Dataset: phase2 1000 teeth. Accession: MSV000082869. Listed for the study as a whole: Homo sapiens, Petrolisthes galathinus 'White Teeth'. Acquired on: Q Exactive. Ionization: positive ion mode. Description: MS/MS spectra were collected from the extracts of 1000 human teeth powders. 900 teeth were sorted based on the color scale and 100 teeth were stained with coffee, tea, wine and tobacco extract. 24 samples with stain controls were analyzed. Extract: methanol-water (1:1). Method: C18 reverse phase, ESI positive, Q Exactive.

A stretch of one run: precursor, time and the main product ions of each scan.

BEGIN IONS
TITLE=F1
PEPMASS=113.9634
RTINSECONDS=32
90.948 100
113.963 40
86.060 35
108.958 30
91.057 11
96.044 4
97.028 4
96.081 3
END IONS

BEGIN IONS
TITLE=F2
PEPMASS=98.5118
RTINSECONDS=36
87.004 100
81.033 26
90.947 15
77.999 9
96.009 9
80.049 4
END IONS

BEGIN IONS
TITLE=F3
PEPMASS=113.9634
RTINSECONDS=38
90.948 100
113.963 35
86.060 25
108.958 24
91.057 10
96.081 2
97.028 2
82.065 2
END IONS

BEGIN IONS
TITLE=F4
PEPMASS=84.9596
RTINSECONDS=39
84.960 100
85.076 17
85.040 10
85.028 8
85.047 7
85.065 4
85.084 3
END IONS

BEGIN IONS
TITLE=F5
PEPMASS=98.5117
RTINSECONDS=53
87.004 100
90.948 14
96.009 9
77.999 9
END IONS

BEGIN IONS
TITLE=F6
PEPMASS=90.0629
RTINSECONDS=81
79.018 100
88.023 38
87.004 18
90.063 11
END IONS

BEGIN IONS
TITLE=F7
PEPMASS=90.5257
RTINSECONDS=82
79.018 100
88.023 46
END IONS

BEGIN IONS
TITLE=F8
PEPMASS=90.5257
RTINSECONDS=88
79.018 100
88.023 41
END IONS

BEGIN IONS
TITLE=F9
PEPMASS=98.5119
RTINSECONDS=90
87.004 100
90.948 14
77.999 10
96.009 9
END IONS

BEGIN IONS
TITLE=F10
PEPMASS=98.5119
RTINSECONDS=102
87.004 100
90.948 16
96.009 10
77.999 9
END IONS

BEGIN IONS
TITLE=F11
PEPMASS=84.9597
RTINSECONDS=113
84.960 100
85.076 16
85.040 9
85.029 7
85.047 5
85.084 2
END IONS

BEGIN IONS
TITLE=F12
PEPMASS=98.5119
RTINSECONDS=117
87.004 100
90.948 14
77.999 9
96.009 8
END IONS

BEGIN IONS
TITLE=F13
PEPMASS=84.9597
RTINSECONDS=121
84.960 100
85.040 13
85.076 8
85.028 8
85.048 3
85.084 2
85.065 2
END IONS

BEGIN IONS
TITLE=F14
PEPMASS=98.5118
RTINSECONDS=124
87.004 100
90.948 16
77.999 10
96.009 7
END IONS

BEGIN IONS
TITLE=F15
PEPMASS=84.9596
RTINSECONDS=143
84.960 100
85.076 11
85.040 10
85.028 5
85.065 3
85.048 2
END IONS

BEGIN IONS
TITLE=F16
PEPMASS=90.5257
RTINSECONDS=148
79.018 100
88.023 63
END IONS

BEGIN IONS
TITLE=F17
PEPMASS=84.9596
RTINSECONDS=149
84.960 100
85.040 11
85.076 11
85.028 7
85.047 3
END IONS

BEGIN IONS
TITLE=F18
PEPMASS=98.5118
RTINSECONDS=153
87.004 100
90.948 21
96.009 12
77.999 11
81.070 4
END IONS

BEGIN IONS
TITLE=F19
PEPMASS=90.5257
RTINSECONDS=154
79.018 100
88.023 43
END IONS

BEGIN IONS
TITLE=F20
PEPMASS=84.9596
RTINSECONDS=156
84.960 100
85.076 12
85.040 9
85.028 3
85.065 2
85.047 2
END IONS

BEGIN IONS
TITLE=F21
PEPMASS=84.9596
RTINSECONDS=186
84.960 100
85.040 10
85.076 8
85.029 2
85.047 2
85.084 1
END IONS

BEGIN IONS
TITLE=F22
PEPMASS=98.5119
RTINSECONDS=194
87.004 100
90.948 15
77.999 14
96.009 5
END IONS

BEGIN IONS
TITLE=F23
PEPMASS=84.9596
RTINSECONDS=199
84.960 100
85.039 14
85.076 12
85.048 4
85.065 3
85.029 2
END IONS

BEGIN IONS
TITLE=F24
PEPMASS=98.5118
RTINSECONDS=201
87.004 100
90.948 18
81.070 8
96.009 7
END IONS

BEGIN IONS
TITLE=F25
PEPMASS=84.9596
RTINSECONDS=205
84.960 100
85.040 12
85.076 8
85.029 3
85.065 2
END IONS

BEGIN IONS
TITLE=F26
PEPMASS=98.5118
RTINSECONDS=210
87.004 100
90.948 11
81.070 7
96.009 5
END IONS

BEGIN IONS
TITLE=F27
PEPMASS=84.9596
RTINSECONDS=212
84.960 100
85.076 15
85.040 11
85.029 2
85.084 2
85.047 2
85.065 2
END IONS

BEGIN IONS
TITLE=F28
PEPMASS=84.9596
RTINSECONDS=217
84.960 100
85.076 24
85.040 17
85.028 12
85.065 4
85.047 4
END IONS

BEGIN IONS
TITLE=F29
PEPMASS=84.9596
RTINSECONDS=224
84.960 100
82.050 2
END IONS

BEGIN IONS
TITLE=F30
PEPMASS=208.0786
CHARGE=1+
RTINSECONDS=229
208.079 100
84.960 28
143.997 14
102.970 6
125.986 5
120.981 3
193.055 2
166.032 2
192.047 2
162.007 1
206.063 1
167.012 1
149.060 1
END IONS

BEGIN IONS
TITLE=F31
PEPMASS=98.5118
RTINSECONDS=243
87.004 100
90.948 20
96.009 7
77.999 5
81.045 4
76.031 4
82.065 4
81.070 3
84.099 3
END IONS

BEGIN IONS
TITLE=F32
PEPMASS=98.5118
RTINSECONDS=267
87.004 100
90.948 24
81.045 7
END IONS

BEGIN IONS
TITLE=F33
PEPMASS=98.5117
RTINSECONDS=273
87.004 100
90.948 26
96.009 8
81.045 7
81.033 4
END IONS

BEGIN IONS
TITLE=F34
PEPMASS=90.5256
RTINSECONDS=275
79.018 100
88.023 92
END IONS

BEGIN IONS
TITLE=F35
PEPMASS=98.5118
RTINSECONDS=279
87.004 100
90.947 17
77.999 6
81.045 5
END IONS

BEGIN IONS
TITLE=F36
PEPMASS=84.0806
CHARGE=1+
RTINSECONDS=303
84.044 100
84.081 48
84.056 15
83.381 3
END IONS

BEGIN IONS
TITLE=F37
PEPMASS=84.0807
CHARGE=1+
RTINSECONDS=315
84.044 100
84.081 44
84.056 14
END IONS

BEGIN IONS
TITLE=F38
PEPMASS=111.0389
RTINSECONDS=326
88.004 100
97.009 59
94.029 18
87.004 6
83.061 4
93.044 4
108.005 2
END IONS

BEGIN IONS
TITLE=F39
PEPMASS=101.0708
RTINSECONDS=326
101.071 100
75.192 5
END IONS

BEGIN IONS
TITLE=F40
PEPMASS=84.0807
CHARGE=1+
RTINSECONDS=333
84.044 100
84.081 54
84.056 17
83.191 3
END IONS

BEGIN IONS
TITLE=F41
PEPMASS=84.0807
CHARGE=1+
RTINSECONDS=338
84.044 100
84.081 44
END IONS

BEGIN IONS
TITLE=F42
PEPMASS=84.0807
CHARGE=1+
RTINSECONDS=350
84.044 100
84.081 63
84.056 14
END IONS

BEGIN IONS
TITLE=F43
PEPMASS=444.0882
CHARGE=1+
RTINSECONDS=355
444.089 100
390.102 59
139.031 22
208.052 17
199.007 9
243.021 8
227.998 7
183.057 5
242.013 5
426.078 4
348.056 4
217.018 3
128.062 3
391.109 3
131.086 2
155.026 2
129.069 2
178.041 1
END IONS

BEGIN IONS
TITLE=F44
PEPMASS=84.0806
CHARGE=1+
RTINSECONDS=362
84.044 100
84.081 55
84.055 15
END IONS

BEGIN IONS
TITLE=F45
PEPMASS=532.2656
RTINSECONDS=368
375.172 100
431.234 44
319.109 40
532.263 39
487.297 29
263.046 17
END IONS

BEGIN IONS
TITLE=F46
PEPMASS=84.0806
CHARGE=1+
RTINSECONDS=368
84.081 100
75.532 5
END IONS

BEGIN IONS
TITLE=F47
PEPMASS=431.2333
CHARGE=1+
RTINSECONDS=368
375.172 100
319.109 77
263.046 74
431.233 3
END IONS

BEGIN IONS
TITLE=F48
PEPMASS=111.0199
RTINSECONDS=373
88.004 100
97.009 51
94.029 9
87.004 8
83.060 4
END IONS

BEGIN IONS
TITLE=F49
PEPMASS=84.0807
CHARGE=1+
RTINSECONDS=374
84.044 100
84.081 59
84.064 18
84.056 17
END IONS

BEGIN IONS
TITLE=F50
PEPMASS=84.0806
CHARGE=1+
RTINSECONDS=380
84.044 100
84.081 63
84.056 22
84.064 15
END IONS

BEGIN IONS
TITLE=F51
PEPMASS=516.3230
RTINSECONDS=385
375.172 100
431.234 43
319.109 42
263.046 26
487.297 22
END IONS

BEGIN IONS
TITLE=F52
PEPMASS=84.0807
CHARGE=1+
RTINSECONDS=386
84.044 100
84.081 80
84.056 28
84.064 18
END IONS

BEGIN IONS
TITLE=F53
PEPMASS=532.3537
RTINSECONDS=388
119.085 100
120.089 37
133.064 15
375.171 7
134.068 6
91.054 3
319.108 3
431.234 3
END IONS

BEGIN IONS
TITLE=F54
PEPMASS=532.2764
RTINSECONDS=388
119.085 100
120.089 37
133.064 15
375.171 7
134.068 5
431.234 3
319.109 3
91.054 3
487.296 2
END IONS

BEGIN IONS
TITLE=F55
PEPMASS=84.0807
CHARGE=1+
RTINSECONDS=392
84.044 100
84.081 93
84.055 42
84.064 18
END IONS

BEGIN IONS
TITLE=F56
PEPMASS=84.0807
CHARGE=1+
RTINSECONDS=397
84.044 100
84.081 99
84.056 22
84.064 19
END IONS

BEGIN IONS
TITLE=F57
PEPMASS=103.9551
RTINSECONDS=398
86.060 100
87.044 21
77.961 16
87.068 11
END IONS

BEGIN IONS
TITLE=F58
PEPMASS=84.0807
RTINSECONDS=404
84.081 100
84.044 65
84.056 34
84.064 18
END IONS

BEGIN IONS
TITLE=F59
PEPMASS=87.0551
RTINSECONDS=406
87.055 100
87.063 30
87.091 11
END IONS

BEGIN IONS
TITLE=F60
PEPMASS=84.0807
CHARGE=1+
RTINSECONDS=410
84.081 100
84.044 73
84.056 36
84.064 27
END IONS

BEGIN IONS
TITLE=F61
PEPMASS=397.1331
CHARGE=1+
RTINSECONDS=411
397.133 100
105.070 70
106.073 44
133.064 7
270.034 3
119.085 3
178.984 2
133.101 2
91.054 2
END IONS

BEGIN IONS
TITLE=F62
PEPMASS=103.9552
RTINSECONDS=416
86.060 100
87.044 18
86.096 14
END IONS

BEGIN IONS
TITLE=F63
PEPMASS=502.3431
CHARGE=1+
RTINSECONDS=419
401.223 100
457.286 48
345.161 26
289.098 6
END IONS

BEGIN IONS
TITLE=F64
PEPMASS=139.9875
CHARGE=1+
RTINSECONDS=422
116.972 100
98.961 13
114.089 8
139.988 5
98.071 4
112.087 4
112.076 3
122.071 3
99.081 3
END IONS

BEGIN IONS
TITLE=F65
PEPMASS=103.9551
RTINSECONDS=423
86.060 100
78.957 11
86.096 10
END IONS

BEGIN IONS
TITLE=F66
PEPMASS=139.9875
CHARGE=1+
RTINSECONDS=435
116.972 100
98.961 7
139.987 4
123.055 3
99.055 3
112.087 2
98.071 2
95.060 2
126.865 2
END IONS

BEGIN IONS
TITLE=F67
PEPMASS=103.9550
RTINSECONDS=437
86.060 100
94.138 15
END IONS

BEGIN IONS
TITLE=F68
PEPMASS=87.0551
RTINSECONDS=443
87.055 100
87.063 18
87.092 16
END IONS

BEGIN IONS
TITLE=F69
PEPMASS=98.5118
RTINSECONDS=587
87.004 100
90.948 28
96.009 10
77.999 10
81.045 3
END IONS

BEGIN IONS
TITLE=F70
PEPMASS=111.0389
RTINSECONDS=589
88.004 100
97.009 46
87.004 27
79.018 8
77.999 4
99.013 3
94.029 3
90.948 2
END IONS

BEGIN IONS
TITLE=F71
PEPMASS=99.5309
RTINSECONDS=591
88.004 100
97.009 48
87.004 22
90.948 14
79.018 7
96.009 3
82.065 3
77.999 3
83.085 2
82.029 2
91.948 2
END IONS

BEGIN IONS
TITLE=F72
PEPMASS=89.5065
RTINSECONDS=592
87.004 100
77.999 9
END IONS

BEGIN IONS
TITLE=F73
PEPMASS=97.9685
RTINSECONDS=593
87.004 100
90.948 41
86.006 12
77.999 10
96.009 8
END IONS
